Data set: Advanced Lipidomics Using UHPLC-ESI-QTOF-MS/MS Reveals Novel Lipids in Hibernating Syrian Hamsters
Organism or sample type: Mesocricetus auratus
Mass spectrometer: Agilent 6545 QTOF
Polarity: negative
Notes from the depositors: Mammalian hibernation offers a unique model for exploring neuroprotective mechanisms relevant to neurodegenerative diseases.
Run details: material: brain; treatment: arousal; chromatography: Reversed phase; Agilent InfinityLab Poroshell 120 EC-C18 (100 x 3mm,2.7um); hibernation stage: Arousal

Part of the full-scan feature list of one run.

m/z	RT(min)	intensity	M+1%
303.083	0.68	2.3e5	11
285.073	0.68	1.5e5	11
325.065	0.68	1.1e4	13
607.173	0.68	8.5e3	29
174.041	0.70	8.4e4	6
188.056	0.70	1.6e4	10
195.992	0.70	9.7e3	-
130.050	0.71	3.3e4	8
138.970	0.71	2.0e4	-
122.969	0.72	2.6e5	-
273.038	0.72	1.4e5	8
577.128	0.72	3.8e4	-
308.098	0.72	3.3e4	15
582.144	0.72	2.4e4	-
554.149	0.72	2.2e4	-
322.114	0.72	2.0e4	17
328.034	0.72	1.6e4	-
161.045	0.72	1.1e4	-
245.043	0.72	1.1e4	-
128.035	0.72	2.9e5	5
187.072	0.72	2.1e5	7
100.967	0.72	8.3e4	-
166.017	0.72	7.1e4	-
280.103	0.72	6.6e4	11
135.030	0.72	6.4e4	5
296.008	0.72	6.0e4	10
152.002	0.72	5.1e4	-
146.046	0.72	4.4e4	6
124.991	0.72	4.4e4	-
133.014	0.72	3.3e4	5
178.017	0.72	3.0e4	-
102.056	0.72	2.8e4	-
115.004	0.72	2.7e4	6
198.988	0.72	2.4e4	-
216.978	0.72	2.2e4	-
218.994	0.72	2.2e4	-
167.021	0.72	2.0e4	19
217.082	0.72	1.9e4	-
259.022	0.72	1.9e4	-
125.072	0.72	1.8e4	-
1010.026	0.72	1.7e4	20
105.019	0.72	1.4e4	-
173.055	0.72	1.4e4	-
172.988	0.72	1.3e4	-
180.033	0.72	1.2e4	-
249.004	0.72	1.1e4	-
134.894	0.72	1.0e4	-
185.021	0.72	1.0e4	-
132.030	0.73	4.0e4	-
165.040	0.73	2.9e4	-
218.103	0.73	2.6e4	12
955.971	0.73	2.6e4	18
116.907	0.74	4.9e4	-
118.904	0.74	4.7e4	-
172.025	0.74	1.8e4	-
232.046	0.74	8.5e3	-
118.992	0.75	1.0e5	2
179.056	0.75	8.4e4	-
146.983	0.75	1.8e4	-
112.986	0.75	1.8e4	-
201.038	0.75	1.5e4	-
124.007	0.76	7.4e4	3
162.982	0.76	5.0e4	3
267.074	0.76	1.3e4	14
171.027	0.76	9.5e3	-
269.088	0.76	8.7e3	-
145.062	0.77	8.7e4	6
141.017	0.77	8.5e4	4
1083.896	0.77	1.3e4	21
130.061	0.77	1.3e4	-
1081.898	0.77	1.2e4	24
112.051	0.77	1.1e4	-
127.051	0.77	9.6e3	-
212.065	0.77	8.5e3	-
156.991	0.77	1.8e4	-
114.056	0.77	1.6e4	6
111.020	0.78	4.4e4	4
134.047	0.78	2.9e4	-
104.035	0.78	1.9e4	5
116.072	0.78	1.0e4	-
151.026	0.79	5.8e4	-
118.051	0.79	2.6e4	-
189.113	0.79	1.9e4	12
130.087	0.80	4.3e4	7
115.020	0.81	1.0e4	-
169.087	0.81	8.5e3	13
164.071	0.81	1.9e4	14
365.196	0.81	1.3e4	25
171.102	0.81	1.2e4	12
381.191	0.82	2.4e4	24
383.207	0.82	9.8e3	22
291.146	0.84	9.9e3	19
185.118	0.85	8.7e3	13
391.212	0.86	9.1e3	29
349.202	0.86	1.6e4	23
151.038	0.87	1.3e4	9
367.212	0.88	1.9e4	27
138.019	0.88	1.6e4	9
351.217	0.89	3.0e4	21
293.175	0.89	8.7e3	21
211.134	0.91	1.3e4	20
329.233	0.91	9.2e3	26
115.003	0.95	1.1e4	5
311.222	0.96	2.0e4	-
133.014	0.96	1.6e4	-
179.070	0.97	2.2e4	12
333.207	0.98	1.5e4	22
309.207	0.99	3.2e4	16
335.222	0.99	1.8e4	18
313.238	0.99	1.7e4	20
157.123	1.00	1.9e4	10
269.212	1.00	9.8e3	18
473.218	1.07	1.5e4	28
341.212	1.12	1.4e4	25
343.227	1.13	4.2e4	21
293.211	1.16	3.1e4	20
317.212	1.17	4.0e4	21
297.243	1.26	1.3e5	19
319.228	1.26	5.8e4	22
335.222	1.31	8.9e3	22
313.238	1.36	5.1e4	20
297.243	1.36	1.7e5	19
295.228	1.37	1.3e5	18
317.211	1.43	6.8e4	20
319.227	1.46	2.9e4	24
122.969	1.48	7.9e4	-
199.170	1.48	5.5e4	12
341.212	1.48	2.9e4	22
343.227	1.51	1.0e4	27
297.243	1.71	3.0e4	21
213.186	1.77	1.0e4	14
100.967	1.80	4.6e4	-
295.227	1.91	1.1e4	-
297.243	2.06	2.3e4	22
301.217	2.09	1.0e4	25
500.278	2.10	1.4e4	29
227.201	2.16	2.2e5	13
524.278	2.16	2.3e4	29
277.217	2.22	1.5e4	20
168.972	2.22	1.0e4	-
500.278	2.25	2.5e4	28
253.218	2.37	7.6e5	16
554.346	2.40	1.1e4	29
327.234	2.41	3.7e6	23
283.243	2.41	2.7e4	27
409.235	2.41	1.7e4	30
241.217	2.49	2.1e4	16
303.235	2.58	4.9e6	30
385.236	2.58	2.7e4	24
607.472	2.58	1.1e4	45
401.215	2.58	9.0e3	22
554.346	2.60	7.4e4	28
241.217	2.61	1.0e5	15
361.259	2.66	3.4e4	18
279.233	2.67	1.1e6	19
227.201	2.67	9.0e3	17
478.293	2.69	8.7e4	25
452.277	2.69	3.3e4	21
299.258	2.69	1.1e4	20
560.296	2.69	1.0e4	33
528.309	2.75	8.8e3	29
580.362	2.77	3.7e4	27
406.296	2.78	1.7e4	29
580.326	2.79	1.1e4	31
594.341	2.79	1.0e4	36
329.248	2.80	8.4e4	22
267.233	2.83	2.9e5	15
478.293	2.85	5.8e4	25
599.319	2.85	1.8e4	30
524.299	2.90	1.3e4	26
329.249	2.90	3.2e5	20
461.290	2.95	2.3e4	31
305.249	2.99	3.2e5	20
437.290	3.05	2.6e4	29
633.509	3.05	1.2e4	44
255.235	3.07	5.8e6	28
337.235	3.07	5.8e4	19
511.473	3.07	3.5e4	31
419.239	3.07	1.3e4	24
353.215	3.07	9.5e3	23
355.264	3.14	1.6e4	23
305.248	3.15	1.9e5	20
358.295	3.17	2.8e4	24
462.299	3.20	1.8e4	28
363.251	3.26	7.7e4	21
445.254	3.26	1.7e4	25
667.489	3.26	1.3e4	45
281.252	3.27	7.0e6	-
282.253	3.27	2.7e6	-
563.504	3.27	6.3e4	39
585.486	3.27	2.1e4	43
379.231	3.27	1.6e4	23
331.265	3.31	9.9e5	23
606.546	3.32	1.3e4	48
384.311	3.35	7.3e4	26
389.291	3.40	5.0e5	21
349.275	3.40	1.2e4	23
611.525	3.40	1.0e4	41
365.246	3.40	8.5e3	25
269.248	3.41	7.6e4	17
